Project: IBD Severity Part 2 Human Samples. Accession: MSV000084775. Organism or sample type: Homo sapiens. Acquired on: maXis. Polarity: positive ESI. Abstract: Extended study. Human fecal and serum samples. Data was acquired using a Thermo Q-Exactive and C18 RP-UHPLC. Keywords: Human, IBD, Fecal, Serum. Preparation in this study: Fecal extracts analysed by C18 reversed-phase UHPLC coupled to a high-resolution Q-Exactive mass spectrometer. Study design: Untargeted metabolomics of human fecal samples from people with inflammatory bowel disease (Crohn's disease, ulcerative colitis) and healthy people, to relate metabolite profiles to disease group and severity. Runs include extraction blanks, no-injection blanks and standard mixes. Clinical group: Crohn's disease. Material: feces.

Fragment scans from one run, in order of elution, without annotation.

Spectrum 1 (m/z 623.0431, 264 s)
540.0046/100.0; 468.2500/51.2; 593.3303/46.8; 558.0173/38.4; 477.9893/37.1; 455.9861/20.9; 344.1745/17.7; 393.9738/15.6; 541.0064/15.5; 475.9911/14.6; 415.9799/13.5; 469.2552/12.5; 331.9536/9.6; 594.3336/8.6; 413.9760/8.0; 351.9592/6.6; 353.9532/5.5; 180.1022/5.2

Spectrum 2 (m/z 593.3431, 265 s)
344.1725/100.0; 470.2647/77.9; 343.1654/65.2; 345.1792/53.7; 471.2682/21.5; 468.2491/18.5; 469.2556/17.3; 346.1826/9.4; 591.3165/4.3; 166.0863/2.3; 180.1026/2.0

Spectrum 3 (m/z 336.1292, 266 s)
206.0480/100.0; 320.0934/96.3; 224.0595/90.3; 218.0484/85.4; 242.0723/80.7; 236.0582/74.9; 83.0855/74.3; 126.0910/54.1; 254.0720/47.1; 321.0987/43.0; 336.1284/40.7; 306.0764/38.9; 124.0743/37.5; 292.0941/36.2; 278.0792/33.5; 304.0927/27.1; 226.0716/24.1; 323.1079/24.1; 110.0613/23.3; 329.1116/22.8; 200.0614/21.6; 255.0732/21.4; 268.0890/20.8; 207.0531/19.8; 173.0515/19.5; 183.0609/18.5; 188.0592/18.5; 311.1038/17.7; 192.0695/17.1; 267.1515/16.9; 232.0670/16.7; 312.1202/16.3; 246.1021/16.1; 262.0851/16.1; 275.0900/15.4; 274.8956/15.0

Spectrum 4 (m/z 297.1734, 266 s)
285.1605/100.0; 83.0849/81.6; 126.0907/77.0; 166.0868/53.6; 180.0981/40.5; 271.1440/37.7; 152.0704/24.1; 124.0769/21.9; 178.0841/20.6; 213.1369/16.6; 286.1626/15.1; 167.0902/13.8; 272.1485/12.3; 125.0847/11.9; 153.0681/11.9; 110.9759/11.7; 214.9232/11.5; 212.1265/10.9; 108.0811/10.3; 84.0885/9.8; 259.1575/9.5; 171.0787/9.1

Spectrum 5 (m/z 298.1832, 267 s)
126.0922/100.0; 83.0856/89.5; 166.0868/65.8; 285.1608/58.3; 180.1011/40.9; 152.0700/31.1; 178.0864/25.6; 272.1521/25.3; 271.1469/24.7; 124.0748/21.9; 148.0789/18.2; 212.1290/17.5; 227.1557/17.5; 225.1426/16.3; 120.0817/13.9; 226.0373/13.9; 125.0844/13.2; 284.1473/13.0; 211.1220/11.4; 248.9437/10.0; 226.1478/9.0; 150.0902/8.9; 213.1365/8.7; 109.0846/8.6; 167.0996/8.6; 270.1355/8.6; 179.0890/7.8; 267.1523/7.5

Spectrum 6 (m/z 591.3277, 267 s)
470.2653/100.0; 345.1811/44.0; 471.2687/10.5; 344.1727/8.8; 343.1657/4.4; 346.1846/3.6; 166.0863/2.3

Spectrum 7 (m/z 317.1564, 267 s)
126.0908/100.0; 83.0860/62.5; 206.0491/37.0; 224.0555/28.4; 218.0495/25.9; 242.0711/23.7; 236.0605/18.6; 272.0799/17.2; 254.0679/13.6; 250.0780/13.3; 98.0956/12.5; 192.0668/11.8; 214.9144/10.4; 310.1591/10.3; 125.1005/8.9; 160.0959/8.3; 311.1165/8.0; 84.9617/7.9; 180.1108/7.9

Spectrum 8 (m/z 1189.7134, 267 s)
595.3512/100.0; 596.3533/43.5; 597.3543/11.1; 593.3250/5.8; 598.3577/3.4; 1092.7595/3.3; 594.3160/3.1

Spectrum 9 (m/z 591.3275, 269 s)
470.2654/100.0; 345.1816/40.3; 466.2342/35.6; 467.2365/12.2; 299.1392/11.7; 471.2667/11.1; 344.1711/7.7; 346.1838/5.1; 343.1663/4.2; 468.2441/3.6; 126.0913/3.2; 180.1023/2.6; 166.0865/2.3

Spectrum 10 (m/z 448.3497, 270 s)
430.3315/100.0; 128.0693/32.0; 431.3339/29.0; 432.3417/12.4; 273.2198/9.2; 161.1283/5.6; 100.0765/5.5; 129.0743/4.6; 156.1012/4.4; 139.0746/3.4; 430.2879/3.2; 110.0704/3.0; 137.0579/2.8; 274.2295/2.7; 255.2146/2.5; 326.1694/2.4; 254.2103/2.4; 259.1000/2.4; 246.0251/2.2; 173.1445/2.2

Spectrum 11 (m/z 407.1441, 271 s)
286.0268/100.0; 288.0213/42.7; 258.0316/29.3; 287.0308/21.7; 318.0553/21.1; 260.0284/15.1; 319.0587/8.9; 180.1007/7.8; 214.0909/6.3; 122.0941/5.9; 126.0904/5.3; 328.8801/4.9; 184.0398/4.5; 246.1202/4.5; 321.0570/4.4

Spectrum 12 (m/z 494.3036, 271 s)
414.3369/100.0; 396.3269/50.8; 415.3407/35.6; 397.3286/15.4; 416.3428/8.2; 166.0879/3.3; 180.1024/3.1; 83.0850/2.7; 398.3369/2.1
